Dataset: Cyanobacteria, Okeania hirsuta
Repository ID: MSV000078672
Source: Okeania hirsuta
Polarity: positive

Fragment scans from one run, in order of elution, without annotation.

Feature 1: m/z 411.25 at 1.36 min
<peaks>
244.942|33.3
249.156|16.5
286.698|17.7
304.251|18.1
304.858|100.0
351.305|11.2
365.138|21.0
373.171|21.8
380.932|23.6
381.793|81.5
</peaks>

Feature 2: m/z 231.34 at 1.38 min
<peaks>
83.924|46.0
84.908|11.7
85.951|6.6
125.900|65.0
128.024|11.6
129.999|95.9
153.892|24.8
171.981|100.0
189.099|19.9
213.160|14.9
</peaks>

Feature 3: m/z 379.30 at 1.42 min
<peaks>
184.037|19.1
217.047|3.6
218.008|30.9
222.041|8.4
266.125|11.8
317.028|7.6
335.245|16.5
347.074|100.0
361.200|59.6
363.007|5.9
</peaks>

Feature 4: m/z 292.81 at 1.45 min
<peaks>
131.043|18.2
157.005|17.5
161.970|43.6
164.145|13.6
184.030|13.7
234.209|16.0
247.204|32.7
261.122|22.4
274.085|16.1
275.157|100.0
</peaks>

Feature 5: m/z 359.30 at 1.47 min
<peaks>
225.182|10.8
226.126|9.6
227.137|9.8
254.202|46.6
255.122|34.6
256.146|100.0
270.085|9.7
288.306|12.1
300.196|18.9
341.109|9.7
</peaks>

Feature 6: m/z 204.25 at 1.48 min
<peaks>
60.023|18.6
84.937|47.7
144.026|9.8
144.996|86.3
158.139|15.4
185.989|15.7
192.131|100.0
195.078|47.8
198.256|15.3
200.915|23.9
</peaks>

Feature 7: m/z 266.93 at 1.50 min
<peaks>
134.047|11.3
203.079|67.8
208.143|6.3
208.866|6.4
237.967|15.6
238.845|27.8
242.216|13.0
249.263|100.0
251.143|8.8
256.228|12.3
</peaks>

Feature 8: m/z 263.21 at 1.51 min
<peaks>
146.820|9.4
172.788|18.6
186.937|56.7
189.983|8.4
202.820|10.4
203.855|8.7
217.135|100.0
218.175|4.9
239.808|21.4
245.054|46.0
</peaks>

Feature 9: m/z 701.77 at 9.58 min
<peaks>
362.367|12.4
457.486|25.8
475.355|56.7
476.551|17.7
570.511|20.9
588.557|100.0
589.646|27.4
683.629|83.5
684.606|59.3
685.729|13.0
</peaks>

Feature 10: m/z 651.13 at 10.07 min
<peaks>
516.985|16.7
521.278|9.6
532.300|8.7
535.206|80.1
597.230|25.9
615.271|100.0
621.769|8.5
632.747|58.2
633.353|94.6
648.760|15.8
</peaks>

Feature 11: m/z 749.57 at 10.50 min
<peaks>
277.203|45.9
437.219|44.5
438.385|11.5
439.236|100.0
440.345|16.8
495.371|43.4
496.406|9.2
651.341|18.9
657.449|6.7
679.429|9.7
</peaks>

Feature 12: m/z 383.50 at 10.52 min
<peaks>
228.125|100.0
253.223|5.5
275.140|8.1
293.096|21.9
294.260|4.3
302.252|86.9
333.934|88.3
334.666|18.3
374.150|25.6
374.767|6.1
</peaks>

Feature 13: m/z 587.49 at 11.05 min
<peaks>
275.035|57.2
277.167|100.0
278.140|7.8
333.314|4.7
335.345|3.5
489.250|35.3
490.394|7.4
495.367|11.8
517.352|24.1
518.392|4.9
</peaks>

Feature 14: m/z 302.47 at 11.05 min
<peaks>
253.236|53.5
258.203|4.0
259.135|4.6
267.255|3.2
275.218|6.8
293.115|100.0
293.739|21.3
</peaks>

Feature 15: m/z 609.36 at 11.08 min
<peaks>
277.094|9.2
355.291|11.5
357.157|100.0
358.220|17.1
373.226|9.8
511.366|30.5
512.372|7.8
517.306|5.6
539.468|6.1
591.295|18.7
</peaks>

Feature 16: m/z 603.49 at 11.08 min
<peaks>
292.987|47.8
310.245|31.4
347.955|48.7
349.080|54.2
351.151|71.7
366.324|100.0
367.424|40.9
368.285|55.9
505.181|91.0
506.141|26.0
</peaks>

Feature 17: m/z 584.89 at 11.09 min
<peaks>
254.924|45.5
274.240|22.6
275.293|42.4
276.251|7.6
286.873|8.1
293.086|53.5
302.245|23.0
310.791|17.1
429.197|100.0
448.441|10.9
</peaks>

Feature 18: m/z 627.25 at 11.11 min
<peaks>
214.931|4.3
275.164|4.7
317.041|100.0
318.155|7.4
355.256|46.1
373.098|44.7
375.066|5.4
527.299|4.8
528.935|26.8
535.181|4.9
</peaks>

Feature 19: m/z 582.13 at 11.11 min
<peaks>
297.105|41.2
419.857|40.0
466.901|36.1
471.661|71.0
535.873|43.6
538.332|51.3
562.990|38.4
564.913|59.3
573.147|48.7
573.812|100.0
</peaks>

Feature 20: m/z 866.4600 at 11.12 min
<peaks>
275.307|11.7
286.983|5.6
292.866|7.9
302.209|7.0
310.996|6.8
584.107|26.4
584.789|8.9
603.296|100.0
664.675|10.1
847.582|7.6
</peaks>

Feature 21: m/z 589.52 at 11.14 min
<peaks>
275.098|39.0
277.078|100.0
278.196|61.4
279.160|59.6
329.125|45.8
409.253|37.5
427.221|42.1
490.532|43.9
491.285|87.1
497.356|47.4
</peaks>

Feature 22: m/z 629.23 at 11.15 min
<peaks>
317.023|15.1
318.336|19.7
319.069|100.0
320.112|9.2
357.223|53.5
373.056|8.5
374.275|16.8
375.141|51.4
377.214|9.3
531.080|28.1
</peaks>

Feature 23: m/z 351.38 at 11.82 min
<peaks>
235.067|43.3
236.187|3.9
253.206|22.7
271.013|3.8
277.233|4.4
281.012|43.7
282.293|6.7
315.343|7.2
333.293|100.0
334.341|11.3
</peaks>

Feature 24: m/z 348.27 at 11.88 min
<peaks>
275.279|13.5
281.133|17.3
290.042|38.3
290.865|4.9
293.144|22.2
321.313|3.4
330.329|26.9
331.347|3.1
339.301|100.0
</peaks>

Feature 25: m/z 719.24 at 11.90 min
<peaks>
275.143|31.9
292.814|3.6
319.027|4.4
355.312|12.2
373.147|12.9
389.129|4.4
390.451|26.7
391.103|100.0
701.262|4.0
</peaks>

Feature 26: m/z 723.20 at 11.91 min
<peaks>
277.025|11.0
278.039|11.7
279.220|22.3
359.379|7.3
373.223|68.2
376.152|7.3
377.175|8.6
393.056|32.6
394.014|66.1
395.115|100.0
</peaks>

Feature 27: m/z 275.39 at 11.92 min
<peaks>
118.980|16.7
133.047|32.0
145.045|31.3
147.081|31.7
159.111|29.9
161.187|19.3
173.089|26.2
229.164|21.9
239.081|52.1
257.190|100.0
</peaks>

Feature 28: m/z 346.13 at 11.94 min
<peaks>
202.127|30.1
213.086|47.8
217.196|22.8
234.192|16.7
302.314|17.1
311.152|37.6
321.673|27.6
322.713|100.0
335.814|18.5
337.190|91.4
</peaks>

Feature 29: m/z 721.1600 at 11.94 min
<peaks>
275.136|14.1
276.210|11.0
277.129|23.0
355.274|5.1
357.226|8.1
373.032|4.6
375.113|9.7
391.073|41.4
392.075|48.1
392.992|100.0
</peaks>

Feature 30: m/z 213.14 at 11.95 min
<peaks>
100.976|17.0
128.996|7.6
130.025|12.2
139.162|10.6
171.089|44.3
176.863|8.2
184.914|20.6
186.188|7.7
191.873|11.5
195.007|100.0
</peaks>

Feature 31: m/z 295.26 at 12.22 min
<peaks>
142.901|24.6
158.836|89.5
226.954|27.9
246.048|25.2
259.912|28.8
263.116|46.3
274.813|13.2
277.184|100.0
279.721|12.3
286.167|36.5
</peaks>

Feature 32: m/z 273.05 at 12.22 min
<peaks>
121.142|3.6
187.029|10.2
205.137|19.1
211.069|4.0
223.065|12.5
227.252|4.7
229.199|6.4
231.163|5.3
240.937|100.0
255.239|23.2
</peaks>

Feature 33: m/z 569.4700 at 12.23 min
<peaks>
409.271|54.8
410.276|13.6
441.347|58.2
451.354|23.9
471.387|95.5
472.375|20.1
499.331|100.0
500.409|23.3
509.414|16.3
551.245|13.9
</peaks>

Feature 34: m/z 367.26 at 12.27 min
<peaks>
120.975|3.2
145.026|5.1
149.143|4.8
158.995|3.9
173.144|5.0
239.035|9.2
275.227|100.0
293.136|34.1
348.652|6.8
349.344|79.2
</peaks>

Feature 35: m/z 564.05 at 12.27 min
<peaks>
367.380|48.7
385.227|44.9
428.114|83.8
494.323|100.0
495.172|50.3
528.277|58.8
530.475|49.4
543.332|46.4
545.264|62.4
554.816|48.6
</peaks>

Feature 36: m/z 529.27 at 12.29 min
<peaks>
275.277|72.7
293.109|36.5
313.342|10.4
349.219|100.0
367.247|73.3
391.307|20.6
457.203|10.4
475.097|23.2
493.262|38.7
511.304|85.6
</peaks>

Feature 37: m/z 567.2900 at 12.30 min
<peaks>
284.046|7.0
293.267|100.0
486.816|3.5
508.386|5.0
517.266|54.2
518.002|33.4
557.439|13.2
558.439|4.4
</peaks>

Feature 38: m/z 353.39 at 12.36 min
<peaks>
235.045|44.8
253.037|21.5
317.263|4.9
335.235|100.0
336.249|9.1
</peaks>

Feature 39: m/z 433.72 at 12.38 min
<peaks>
177.165|11.0
218.968|10.8
244.032|10.3
330.681|27.9
331.336|100.0
332.330|20.2
373.025|31.3
374.779|25.9
415.123|18.4
418.198|9.6
</peaks>

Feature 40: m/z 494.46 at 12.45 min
<peaks>
214.243|12.7
379.197|29.4
412.457|36.5
430.189|100.0
431.318|33.4
440.305|18.1
448.361|20.0
458.439|64.7
466.368|36.5
476.287|22.4
</peaks>

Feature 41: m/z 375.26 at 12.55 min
<peaks>
191.086|3.5
219.192|3.2
259.114|33.2
277.302|27.6
305.059|45.5
305.949|6.8
339.235|8.8
357.211|100.0
358.172|7.8
366.242|3.6
</peaks>

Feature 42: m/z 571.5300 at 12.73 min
<peaks>
411.431|48.4
412.460|11.5
441.316|65.8
442.414|10.5
451.960|12.0
453.289|23.7
471.382|100.0
472.361|19.8
511.413|12.0
553.438|9.6
</peaks>

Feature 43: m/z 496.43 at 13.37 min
<peaks>
276.295|16.3
381.278|22.8
412.348|32.0
430.390|100.0
431.482|33.0
440.238|32.2
450.349|23.9
458.294|68.6
468.272|29.0
478.303|24.7
</peaks>

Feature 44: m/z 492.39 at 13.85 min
<peaks>
274.191|22.9
378.175|28.3
410.467|29.8
428.251|100.0
429.365|22.4
456.368|57.2
460.335|64.4
461.420|25.5
464.370|22.3
474.205|30.1
</peaks>

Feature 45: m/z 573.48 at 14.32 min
<peaks>
199.019|11.4
228.952|4.1
252.757|3.0
271.065|100.0
272.109|4.9
289.060|3.2
345.053|38.5
346.190|3.6
555.293|11.1
</peaks>

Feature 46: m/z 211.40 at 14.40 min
<peaks>
109.088|56.8
119.084|74.9
127.071|89.0
149.103|35.2
152.934|100.0
169.121|87.6
182.793|52.5
184.239|43.5
188.948|28.6
196.189|50.6
</peaks>

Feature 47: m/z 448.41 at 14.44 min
<peaks>
320.189|100.0
321.216|14.6
412.352|16.0
413.451|4.1
430.337|3.3
</peaks>

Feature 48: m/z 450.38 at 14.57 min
<peaks>
204.017|9.9
334.960|42.4
368.340|19.7
386.281|100.0
387.337|18.5
396.235|17.8
404.325|11.4
414.231|61.3
422.286|22.0
432.365|12.3
</peaks>

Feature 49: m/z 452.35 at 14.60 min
<peaks>
337.071|50.7
368.335|36.2
386.193|100.0
387.200|18.2
396.379|14.3
406.343|25.4
414.408|56.0
415.375|19.2
424.097|31.7
434.269|23.3
</peaks>

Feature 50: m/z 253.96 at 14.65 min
<peaks>
215.204|6.2
230.810|3.7
241.251|38.7
242.138|100.0
248.149|8.9
250.997|11.2
</peaks>

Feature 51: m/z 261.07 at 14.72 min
<peaks>
248.172|12.7
249.108|100.0
251.018|6.3
255.318|4.6
256.870|39.9
257.805|58.1
</peaks>

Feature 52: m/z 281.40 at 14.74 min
<peaks>
137.095|19.8
175.191|24.7
183.143|26.9
245.217|27.2
252.740|20.8
254.883|28.4
258.774|20.8
263.087|100.0
272.013|26.2
279.038|27.7
</peaks>

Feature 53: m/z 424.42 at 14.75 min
<peaks>
163.969|61.1
181.973|39.1
183.001|46.0
199.954|100.0
201.106|47.1
218.117|87.1
370.277|78.0
378.250|92.2
388.283|30.1
406.223|51.4
</peaks>

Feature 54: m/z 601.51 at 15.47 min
<peaks>
198.885|14.3
229.020|14.4
253.067|4.1
270.902|88.1
271.960|5.2
289.046|66.5
290.206|4.1
345.071|100.0
346.026|10.1
583.434|4.0
</peaks>

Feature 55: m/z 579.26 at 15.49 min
<peaks>
248.980|5.9
341.155|30.9
353.301|90.6
519.279|5.4
561.270|100.0
</peaks>

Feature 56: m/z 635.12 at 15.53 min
<peaks>
397.315|30.4
430.522|17.9
498.925|100.0
515.361|21.4
566.628|68.5
575.488|15.7
589.026|19.1
602.356|15.8
617.448|73.0
627.383|15.4
</peaks>

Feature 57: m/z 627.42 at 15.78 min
<peaks>
198.766|9.1
252.963|3.4
270.998|100.0
272.103|10.9
289.012|6.2
345.082|34.3
492.403|9.2
609.223|9.2
</peaks>

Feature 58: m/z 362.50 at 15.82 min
<peaks>
158.992|100.0
194.022|17.0
226.952|31.4
261.921|28.5
270.188|43.3
321.666|49.7
330.123|18.4
331.377|33.4
335.373|58.9
345.094|64.8
</peaks>

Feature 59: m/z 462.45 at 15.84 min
<peaks>
205.862|7.5
276.223|7.9
408.371|12.8
419.282|5.1
420.321|5.7
426.373|100.0
427.399|18.3
430.212|7.9
444.301|41.1
445.204|9.5
</peaks>

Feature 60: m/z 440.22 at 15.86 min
<peaks>
354.298|8.4
386.073|6.5
390.108|18.6
408.263|100.0
422.044|69.5
</peaks>

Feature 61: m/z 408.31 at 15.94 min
<peaks>
147.999|28.1
167.054|29.1
183.998|9.6
201.949|5.5
257.223|5.8
295.156|5.9
336.258|20.1
337.252|10.8
354.275|61.0
390.142|100.0
</peaks>

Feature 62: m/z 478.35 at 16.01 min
<peaks>
337.409|29.3
363.172|35.6
396.386|27.0
414.368|100.0
424.385|37.3
432.281|27.6
442.270|94.7
448.443|37.8
450.232|46.7
459.938|26.0
</peaks>

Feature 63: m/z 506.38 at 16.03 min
<peaks>
247.141|3.8
264.084|3.8
378.262|100.0
379.229|19.3
410.383|6.2
418.263|11.0
446.191|15.5
464.300|5.5
470.280|9.5
478.317|6.6
</peaks>

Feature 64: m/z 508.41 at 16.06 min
<peaks>
247.053|5.3
378.223|8.9
379.330|39.5
380.159|100.0
381.115|17.5
410.307|6.7
420.359|14.4
448.172|16.1
470.406|6.4
480.335|7.4
</peaks>

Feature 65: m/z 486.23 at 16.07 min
<peaks>
370.135|5.5
379.437|4.2
380.292|14.4
388.176|3.6
398.329|4.7
408.382|8.6
426.213|4.4
450.325|5.5
467.447|20.0
468.113|100.0
</peaks>

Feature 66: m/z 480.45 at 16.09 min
<peaks>
352.316|27.7
365.177|33.0
408.242|39.1
414.402|100.0
424.408|19.5
442.261|48.9
443.418|19.2
444.399|57.4
452.330|83.7
462.148|25.2
</peaks>

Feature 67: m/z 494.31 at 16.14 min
<peaks>
247.077|37.6
396.292|34.8
405.293|40.0
406.262|77.6
433.293|59.4
434.406|100.0
448.310|49.9
452.427|28.6
456.339|56.3
466.129|61.3
</peaks>

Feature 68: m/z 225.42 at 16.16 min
<peaks>
95.011|47.0
110.962|72.5
137.122|43.5
150.917|49.9
153.103|44.1
154.940|56.6
179.069|42.9
183.164|58.9
184.020|44.4
207.107|100.0
</peaks>

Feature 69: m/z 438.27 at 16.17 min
<peaks>
164.011|30.2
182.013|18.3
310.261|16.0
342.292|29.3
350.266|100.0
378.340|16.4
388.275|17.4
402.415|14.8
406.174|43.9
420.254|21.2
</peaks>

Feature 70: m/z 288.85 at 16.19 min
<peaks>
208.161|16.7
214.831|12.4
217.083|14.2
220.969|100.0
227.219|22.5
260.873|13.1
265.804|11.2
270.317|17.7
278.979|15.1
285.835|10.1
</peaks>

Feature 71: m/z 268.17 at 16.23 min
<peaks>
137.080|4.2
201.053|3.0
256.172|100.0
259.045|24.7
263.955|5.2
265.260|8.6
</peaks>

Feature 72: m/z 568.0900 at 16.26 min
<peaks>
184.070|100.0
422.897|3.8
507.175|9.5
508.188|35.6
509.425|6.2
521.715|27.0
522.318|85.1
539.687|5.5
549.296|3.7
550.434|44.6
</peaks>

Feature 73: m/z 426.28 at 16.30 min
<peaks>
147.106|19.9
157.102|20.8
163.890|90.7
184.900|47.6
189.041|20.4
201.956|100.0
203.028|43.5
220.134|94.0
370.294|49.8
380.263|48.5
</peaks>

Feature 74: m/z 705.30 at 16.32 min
<peaks>
475.405|20.2
476.228|100.0
476.966|94.4
</peaks>

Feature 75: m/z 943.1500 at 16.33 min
<peaks>
336.047|32.3
461.453|14.8
603.420|16.4
787.229|16.2
806.927|20.0
841.750|19.1
884.872|38.3
900.417|17.2
915.122|58.6
924.928|100.0
</peaks>

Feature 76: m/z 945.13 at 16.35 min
<peaks>
424.331|31.3
489.224|23.1
490.195|23.2
681.475|32.5
716.091|100.0
716.950|82.7
808.498|70.5
876.171|56.4
885.842|47.9
924.811|28.7
</peaks>

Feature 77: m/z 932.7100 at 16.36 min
<peaks>
396.932|29.5
477.373|55.2
478.417|100.0
512.471|41.0
795.622|30.4
841.498|37.0
872.605|30.9
886.028|74.3
914.191|70.2
915.558|90.2
</peaks>

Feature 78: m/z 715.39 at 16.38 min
<peaks>
424.225|7.5
456.067|18.6
457.118|4.1
485.280|3.1
486.195|20.7
487.361|100.0
488.342|7.7
518.141|27.4
519.135|4.5
</peaks>

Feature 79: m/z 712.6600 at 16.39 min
<peaks>
424.124|4.1
456.121|10.4
475.324|3.7
483.142|19.7
484.325|100.0
485.372|10.5
510.226|7.4
511.424|4.2
512.174|9.6
</peaks>

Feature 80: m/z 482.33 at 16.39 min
<peaks>
367.168|21.1
415.816|28.8
416.449|100.0
426.453|19.8
436.367|25.2
443.793|20.4
444.435|51.4
450.119|17.4
454.252|31.3
464.460|21.2
</peaks>

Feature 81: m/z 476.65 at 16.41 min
<peaks>
424.449|22.3
426.237|29.1
440.280|66.0
441.274|38.5
444.175|22.0
456.224|60.1
457.290|49.6
458.274|100.0
460.443|52.2
462.170|22.7
</peaks>

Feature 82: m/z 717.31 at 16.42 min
<peaks>
424.236|5.5
456.102|15.0
458.168|5.5
487.509|7.9
488.171|40.5
489.146|100.0
518.165|6.4
520.204|12.4
521.221|7.0
522.155|11.0
</peaks>

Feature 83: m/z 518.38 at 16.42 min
<peaks>
319.249|49.7
392.278|21.2
450.322|26.2
454.366|23.2
464.274|25.0
472.266|44.8
482.168|100.0
486.067|70.2
490.311|20.9
500.346|51.7
</peaks>

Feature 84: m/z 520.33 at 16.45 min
<peaks>
319.207|37.5
321.297|38.6
452.180|20.6
456.155|27.9
474.299|51.8
482.211|39.8
483.458|21.6
484.334|100.0
488.164|85.9
502.216|80.3
</peaks>

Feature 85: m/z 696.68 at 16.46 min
<peaks>
467.509|23.6
468.492|57.8
469.270|100.0
475.256|17.5
478.278|3.6
649.464|5.2
</peaks>

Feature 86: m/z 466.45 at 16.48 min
<peaks>
430.315|100.0
431.455|21.6
448.268|10.3
</peaks>

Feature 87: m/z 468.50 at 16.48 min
<peaks>
430.331|100.0
431.315|23.3
432.400|15.8
433.341|3.9
436.332|4.1
450.391|18.3
451.423|4.6
456.217|4.4
</peaks>

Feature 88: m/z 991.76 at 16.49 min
<peaks>
838.700|47.9
859.565|39.2
860.572|53.3
864.496|49.9
905.507|100.0
906.589|50.6
963.627|99.6
964.667|54.4
973.645|82.6
974.653|38.9
</peaks>

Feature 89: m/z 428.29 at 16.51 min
<peaks>
134.933|8.7
150.082|7.6
234.105|9.1
296.301|9.4
328.006|8.1
358.397|64.4
390.155|100.0
392.355|11.6
396.296|23.1
419.213|9.7
</peaks>

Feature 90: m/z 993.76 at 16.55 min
<peaks>
839.644|48.8
860.591|29.4
861.640|44.3
865.629|36.6
891.608|25.7
906.613|81.3
907.679|48.8
964.573|100.0
965.693|44.8
974.652|81.5
</peaks>

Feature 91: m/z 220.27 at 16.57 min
<peaks>
92.029|15.7
128.026|5.0
142.026|36.7
143.073|5.5
193.089|5.6
202.969|24.8
204.178|13.4
205.117|100.0
206.113|15.2
218.148|13.2
</peaks>

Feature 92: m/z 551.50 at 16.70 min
<peaks>
263.211|4.1
279.231|5.3
279.836|4.7
295.178|44.5
309.880|6.8
313.724|5.5
326.893|9.4
327.848|6.9
329.908|100.0
519.110|56.6
</peaks>

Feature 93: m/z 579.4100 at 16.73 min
<peaks>
301.290|100.0
546.028|12.9
547.112|24.7
</peaks>

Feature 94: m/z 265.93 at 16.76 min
<peaks>
96.043|10.5
111.955|18.5
124.971|11.7
142.155|20.5
164.074|15.9
168.110|37.8
182.204|100.0
206.120|10.5
242.753|85.2
248.288|33.4
</peaks>

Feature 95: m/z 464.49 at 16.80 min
<peaks>
428.266|31.1
429.329|8.7
446.273|100.0
447.389|27.4
</peaks>

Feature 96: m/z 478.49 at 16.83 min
<peaks>
363.188|32.4
396.319|21.8
414.378|73.9
415.389|13.7
424.349|18.3
442.278|100.0
443.411|21.6
450.408|37.5
460.353|65.8
461.512|24.3
</peaks>

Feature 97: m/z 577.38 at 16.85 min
<peaks>
337.848|9.2
338.743|13.2
518.374|47.0
544.118|45.5
545.100|100.0
</peaks>

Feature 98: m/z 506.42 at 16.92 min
<peaks>
247.063|21.5
264.012|26.7
410.267|47.4
418.180|58.7
419.298|17.8
446.321|100.0
447.211|21.3
464.232|35.1
470.347|47.1
478.149|53.0
</peaks>

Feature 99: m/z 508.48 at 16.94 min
<peaks>
246.966|20.8
266.072|20.6
382.390|13.0
410.324|43.0
420.316|75.2
421.455|14.7
448.235|100.0
466.277|28.6
470.316|41.0
480.293|65.0
</peaks>

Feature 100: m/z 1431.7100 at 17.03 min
<peaks>
657.472|15.7
659.382|12.3
1101.561|95.5
1102.670|40.1
1103.656|100.0
1104.640|36.7
1203.569|58.1
1204.760|28.2
1331.675|7.8
1333.732|9.0
</peaks>

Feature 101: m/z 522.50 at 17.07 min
<peaks>
424.353|7.9
426.437|12.9
434.415|20.0
444.378|6.6
462.256|100.0
463.436|27.1
486.329|39.7
487.441|14.3
494.352|8.6
504.409|19.5
</peaks>

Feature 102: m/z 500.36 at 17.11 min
<peaks>
354.244|5.6
372.252|5.5
380.279|5.6
390.187|8.8
408.342|64.4
422.038|23.8
440.106|47.5
450.208|49.3
468.130|100.0
482.215|13.3
</peaks>

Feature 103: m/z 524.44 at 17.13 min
<peaks>
426.401|20.5
427.250|6.6
436.322|9.5
462.913|12.3
463.769|41.7
464.408|100.0
465.291|23.1
486.309|43.9
487.357|22.7
506.508|15.5
</peaks>

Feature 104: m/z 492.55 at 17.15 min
<peaks>
289.035|14.3
377.264|18.9
410.328|23.9
428.273|100.0
429.335|25.0
446.328|18.1
456.477|66.8
460.340|14.9
464.444|21.7
474.334|17.5
</peaks>

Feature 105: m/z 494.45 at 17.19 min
<peaks>
379.273|19.7
410.346|21.8
428.410|51.5
448.359|35.5
456.293|41.8
457.721|20.4
458.413|100.0
459.544|40.1
466.203|23.6
476.501|30.9
</peaks>

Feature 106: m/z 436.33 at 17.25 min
<peaks>
176.158|5.4
177.155|24.7
194.036|22.7
207.162|4.4
212.144|19.1
212.966|26.1
224.131|6.1
229.975|100.0
400.220|37.3
418.151|10.8
</peaks>

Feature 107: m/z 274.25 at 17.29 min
<peaks>
253.825|5.0
260.833|12.1
261.727|100.0
</peaks>

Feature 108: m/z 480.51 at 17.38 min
<peaks>
365.235|10.4
396.237|8.8
414.343|51.2
415.341|12.1
434.225|100.0
435.358|26.8
442.281|26.8
443.444|9.7
444.386|50.9
445.433|16.1
</peaks>

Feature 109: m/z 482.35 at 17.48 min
<peaks>
354.182|5.7
386.099|7.3
390.086|16.8
422.074|100.0
436.236|24.8
437.442|4.7
444.326|9.7
450.131|59.8
</peaks>

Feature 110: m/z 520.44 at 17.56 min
<peaks>
246.885|26.1
264.074|28.2
424.382|60.4
432.288|95.8
433.294|28.6
460.285|100.0
461.455|29.9
478.203|38.5
484.394|62.2
492.302|49.6
</peaks>

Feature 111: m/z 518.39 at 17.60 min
<peaks>
268.701|16.2
277.740|21.0
439.454|41.1
450.316|17.3
466.287|27.4
474.267|20.1
476.335|100.0
477.331|30.9
478.159|23.0
494.322|32.1
</peaks>

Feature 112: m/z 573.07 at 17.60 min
<peaks>
184.062|5.6
498.219|25.1
499.136|100.0
500.128|86.5
</peaks>

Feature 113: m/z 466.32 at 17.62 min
<peaks>
163.979|25.0
172.045|21.7
182.051|14.8
199.989|18.0
241.997|13.3
260.040|23.3
370.303|35.0
378.240|100.0
406.116|28.2
424.299|17.6
</peaks>

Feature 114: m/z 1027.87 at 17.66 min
<peaks>
492.398|35.9
529.131|21.2
530.224|100.0
778.393|14.1
834.271|14.8
890.721|16.8
892.356|29.2
966.272|35.0
983.681|19.6
1000.877|15.8
</peaks>

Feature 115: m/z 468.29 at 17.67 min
<peaks>
164.045|29.9
173.997|22.7
183.994|16.5
202.062|19.4
244.152|13.8
262.116|19.3
370.281|37.6
380.190|100.0
408.213|24.3
426.139|19.5
</peaks>

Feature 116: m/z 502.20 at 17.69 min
<peaks>
371.218|4.2
380.354|5.6
381.230|12.5
409.234|8.1
413.146|3.2
469.248|100.0
470.249|24.0
</peaks>

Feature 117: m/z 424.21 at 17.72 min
<peaks>
164.122|7.9
182.010|8.6
186.017|11.4
200.139|19.3
370.299|26.1
378.153|15.5
388.215|18.3
391.752|33.4
392.388|100.0
406.165|52.6
</peaks>

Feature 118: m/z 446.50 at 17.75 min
<peaks>
173.060|3.5
214.100|6.7
303.261|15.2
410.423|100.0
411.480|20.2
414.210|4.2
416.129|3.7
428.411|47.6
429.339|25.7
</peaks>
